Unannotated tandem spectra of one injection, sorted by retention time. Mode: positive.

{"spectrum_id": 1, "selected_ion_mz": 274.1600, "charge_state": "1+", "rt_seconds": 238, "x": [101.0600,109.0651,111.0442,111.0807,113.0599,147.1170,151.1120,165.1272,169.1225,175.1115,183.1382,193.1223,196.1126,203.1060,211.1331,221.1173,239.1278,257.1383], "RelativeIntensity": [14,9,16,26,38,3,4,6,14,5,6,55,4,7,44,50,100,26]}

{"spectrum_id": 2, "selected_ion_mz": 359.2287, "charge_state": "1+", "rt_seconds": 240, "x": [123.0418,137.0574,139.0735,143.1180,165.0520,179.0682,181.0838,197.0783,197.1149,211.0942,225.1092,255.1193,267.1217,271.1136,271.1495,285.1314,306.7523,327.1750], "RelativeIntensity": [73,41,5,100,6,13,9,48,6,61,5,12,6,32,9,26,6,6]}

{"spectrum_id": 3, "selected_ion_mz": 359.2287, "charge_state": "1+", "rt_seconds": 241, "x": [122.9795,137.0179,143.0498,179.0027,195.1445,197.0997,211.1385,213.1139,255.0850,271.0870,285.1295,301.2970,327.1658,341.1843,342.2201], "RelativeIntensity": [8,4,100,3,2,7,9,2,4,18,11,2,6,10,5]}

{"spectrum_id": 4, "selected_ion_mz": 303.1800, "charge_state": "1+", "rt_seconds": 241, "x": [141.1724,149.1638,155.1107,170.0949,172.2245,186.1955,214.2519,222.2073,227.1596,228.1446,229.1912,239.9437,243.1512,257.2373,259.0235,268.1602,271.2673,286.2729], "RelativeIntensity": [9,4,14,8,12,7,5,4,5,4,9,5,7,6,4,21,100,22]}

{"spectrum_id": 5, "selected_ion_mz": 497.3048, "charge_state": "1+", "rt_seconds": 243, "x": [151.0728,163.0728,165.0884,177.0882,195.0988,197.1146,207.0986,209.1144,227.1252,239.1252,241.1405,271.1518], "RelativeIntensity": [86,47,55,3,100,8,4,4,8,18,4,3]}

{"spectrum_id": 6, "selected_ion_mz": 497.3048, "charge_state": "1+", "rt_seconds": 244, "x": [165.0415,195.0779,227.1431,239.0965,253.1739,271.1285,285.2548,315.1144,421.2625,433.2281,439.2254,465.2633,479.3299,488.4248,497.3120], "RelativeIntensity": [3,16,6,11,2,29,2,23,2,5,3,100,4,5,3]}

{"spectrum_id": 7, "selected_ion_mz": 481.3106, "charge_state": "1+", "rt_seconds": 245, "x": [155.1228,157.0355,181.1034,215.0734,295.2742,353.2935,367.2962,368.3692,369.2107,387.2394,405.2601,421.2714,423.3125,449.3226,463.3463,464.4248,472.8466,473.5516], "RelativeIntensity": [8,21,8,10,8,8,11,8,56,56,56,12,30,9,37,19,100,10]}

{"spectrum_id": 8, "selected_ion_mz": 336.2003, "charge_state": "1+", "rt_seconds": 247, "x": [99.0769,115.0902,123.0976,141.1769,155.1324,157.1943,169.1426,173.1739,201.1396,243.0754,249.2545,251.2375,261.2729,291.2438,301.0771,304.3390,318.2823,319.2065], "RelativeIntensity": [5,24,43,10,5,6,20,15,11,14,5,15,17,8,41,4,46,100]}

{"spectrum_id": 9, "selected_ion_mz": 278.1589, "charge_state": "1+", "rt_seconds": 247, "x": [125.0888,129.0757,137.1617,143.1389,174.2081,181.1647,204.1484,205.1436,206.2074,215.2150,218.1528,220.1866,232.1859,236.1754,243.2129,246.1625,260.2220,261.1646], "RelativeIntensity": [6,9,6,13,13,10,44,10,6,88,8,9,6,10,22,36,100,31]}

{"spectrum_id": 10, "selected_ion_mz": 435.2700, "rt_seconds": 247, "x": [98.9843,106.9006,114.1163,130.0372,197.0805,208.9527,210.9499,212.9473,252.1534,258.8883,307.0826,375.9884], "RelativeIntensity": [100,6,7,5,5,7,28,8,5,6,6,6]}

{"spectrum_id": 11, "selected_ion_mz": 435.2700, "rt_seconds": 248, "x": [187.1528,209.0798,211.0885,271.1403,275.1305,321.0401,322.1915,322.9807,324.9289,361.2462,373.3832,375.2385,377.2457,391.1262,403.2933,417.3084,418.3583,426.7913], "RelativeIntensity": [38,9,20,9,9,35,11,93,29,22,11,12,33,10,20,100,13,45]}

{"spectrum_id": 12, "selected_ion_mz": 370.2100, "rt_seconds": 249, "x": [89.0298,133.0855,177.1178,221.1331,265.1630,338.2982,352.3247,353.2466], "RelativeIntensity": [5,7,18,7,23,2,5,100]}

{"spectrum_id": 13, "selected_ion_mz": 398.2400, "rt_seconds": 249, "x": [181.1268,195.1730,226.2556,251.2315,267.1556,295.2404,310.2563,311.2247,325.3705,329.2990,338.2957,339.2341,340.2464,363.2437,366.2953,380.2539,381.2559,389.2619], "RelativeIntensity": [7,8,10,9,27,7,8,7,9,17,34,11,11,100,16,70,43,23]}

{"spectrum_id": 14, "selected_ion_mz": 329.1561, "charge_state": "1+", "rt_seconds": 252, "x": [95.0435,123.0210,137.0840,138.0077,165.1105,181.0419,183.0890,195.0732,197.0932,237.1382,239.1428,251.1063,255.1081,256.0049,269.1844,271.2315,297.2901,311.2291], "RelativeIntensity": [3,10,28,6,3,21,28,10,36,4,5,3,100,4,11,4,4,7]}

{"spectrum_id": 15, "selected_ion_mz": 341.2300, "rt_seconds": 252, "x": [195.0625,209.0652,267.1064,269.7795,271.1199,277.1573,309.1976,323.1808], "RelativeIntensity": [33,4,2,2,100,11,5,3]}

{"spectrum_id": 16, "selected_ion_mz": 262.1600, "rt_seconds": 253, "x": [97.0653,98.0597,110.1121,131.0698,140.1435,141.1486,212.9347,217.1174,226.8336,244.1256,244.1416,244.1852,245.0127,255.7617], "RelativeIntensity": [89,31,32,47,44,35,33,100,38,50,31,33,32,29]}

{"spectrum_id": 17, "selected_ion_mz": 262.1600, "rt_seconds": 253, "x": [97.1340,99.0838,111.1277,113.0438,123.0654,127.1045,137.1045,171.0437,185.1774,204.0654,209.2348,217.1224,226.0226,227.0852,230.0515,234.1443,244.1493,245.1429], "RelativeIntensity": [14,9,13,9,7,12,9,6,13,6,6,98,9,77,6,7,52,100]}

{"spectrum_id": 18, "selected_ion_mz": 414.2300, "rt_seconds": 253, "x": [102.0916,117.0913,131.0703,133.0498,133.0860,140.1435,177.0757,177.1122,221.1020,221.1385,397.2072,414.2262], "RelativeIntensity": [2,2,4,16,100,4,4,15,11,3,4,5]}

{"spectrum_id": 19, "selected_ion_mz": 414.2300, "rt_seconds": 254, "x": [89.0904,133.0173,177.0424,221.0950,265.1010,309.1127,353.2084,396.3116,397.2401], "RelativeIntensity": [3,11,8,14,8,20,3,6,100]}

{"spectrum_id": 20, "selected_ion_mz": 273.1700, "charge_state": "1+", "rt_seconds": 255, "x": [137.1222,138.1139,157.0965,172.1476,185.1437,195.1792,196.1609,197.1938,213.0854,215.2408,227.2019,237.2267,239.2960,240.2694,241.2941,245.2660,255.2521,256.2164], "RelativeIntensity": [6,11,5,6,5,73,33,58,12,17,41,12,5,5,38,19,100,80]}

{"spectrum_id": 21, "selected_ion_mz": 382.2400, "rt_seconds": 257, "x": [115.0636,123.0495,165.2124,212.1307,269.2864,276.9241,307.3776,322.2966,323.2569,324.3117,325.2549,335.9228,338.0728,347.2587,350.1949,352.3354,364.3190,365.2948], "RelativeIntensity": [9,13,12,10,8,7,9,15,9,23,14,18,9,10,33,9,100,57]}

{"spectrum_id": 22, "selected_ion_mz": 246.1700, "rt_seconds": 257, "x": [95.0219,97.0789,109.1107,111.1207,137.1500,155.0872,171.1627,174.0427,185.0953,189.1541,190.1935,201.1337,211.1442,214.0990,228.2245,229.1012], "RelativeIntensity": [5,7,4,4,4,15,2,3,3,7,2,2,13,13,12,100]}

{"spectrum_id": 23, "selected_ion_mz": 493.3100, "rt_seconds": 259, "x": [187.1528,195.1627,213.2051,267.2173,271.1854,285.2177,287.1328,345.2281,383.3759,399.4398,405.2900,417.3972,419.2544,435.4398,457.4152,461.2933,475.3352,476.3285], "RelativeIntensity": [68,29,24,24,26,24,30,28,21,20,22,46,53,40,21,69,100,21]}

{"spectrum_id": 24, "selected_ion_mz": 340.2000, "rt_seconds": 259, "x": [120.0816,133.1505,146.0082,308.1846,322.1972,324.9883], "RelativeIntensity": [48,46,51,52,92,100]}

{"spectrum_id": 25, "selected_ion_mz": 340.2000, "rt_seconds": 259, "x": [197.1469,239.2038,250.2298,252.2061,254.2051,263.2820,266.2262,280.1745,281.2985,282.2452,283.3513,293.3564,294.2327,304.3348,307.3122,308.3578,322.2084,323.2432], "RelativeIntensity": [7,7,11,7,8,7,9,13,7,11,7,8,9,12,7,27,100,53]}

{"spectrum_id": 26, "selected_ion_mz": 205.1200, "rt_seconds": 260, "x": [109.1320,111.1366,145.0863,147.1075,149.0910,159.0647,161.0934,163.1074,175.0917,177.1322,187.0459,188.0309], "RelativeIntensity": [6,3,4,13,22,13,10,41,2,25,100,21]}

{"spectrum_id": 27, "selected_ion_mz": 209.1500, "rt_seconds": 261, "x": [113.0599,127.0728,135.0806,135.1171,139.0728,149.0962,151.0756,163.1119,167.1069,180.1246,191.1069,191.1435,209.1512], "RelativeIntensity": [2,3,2,1,62,2,2,2,2,2,3,2,100]}

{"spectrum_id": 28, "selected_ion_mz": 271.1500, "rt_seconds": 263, "x": [113.0599,139.0733,156.1384,163.0728,165.0885,195.0989,197.1153,213.1594,241.1407,271.1512], "RelativeIntensity": [6,3,2,19,100,95,4,3,4,51]}

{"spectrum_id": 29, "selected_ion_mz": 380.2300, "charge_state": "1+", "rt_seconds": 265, "x": [99.0766,115.1076,123.0295,141.1412,194.1300,280.2756,307.3820,317.3387,320.2440,322.1065,335.2145,336.3382,344.3682,345.3095,348.2822,362.2929,363.2552,380.2281], "RelativeIntensity": [7,8,17,13,7,6,6,9,16,8,6,8,12,29,32,100,36,19]}

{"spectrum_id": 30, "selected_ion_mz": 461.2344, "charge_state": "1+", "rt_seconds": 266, "x": [123.0419,137.0574,138.0655,139.0732,181.0837,183.0631,195.0993,197.0785,209.1151,237.1464,253.1414,255.1205,255.1572,269.1362,313.1627,329.1579,387.2018,461.2362], "RelativeIntensity": [25,26,7,7,41,18,56,17,9,13,14,100,7,36,21,34,27,86]}

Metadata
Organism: Homo sapiens
Instrument: LTQ Orbitrap Velos
Method: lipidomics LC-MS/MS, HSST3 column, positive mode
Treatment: icMERS-CoV infection
Time: 24 h
Material: primary lung fibroblasts
Data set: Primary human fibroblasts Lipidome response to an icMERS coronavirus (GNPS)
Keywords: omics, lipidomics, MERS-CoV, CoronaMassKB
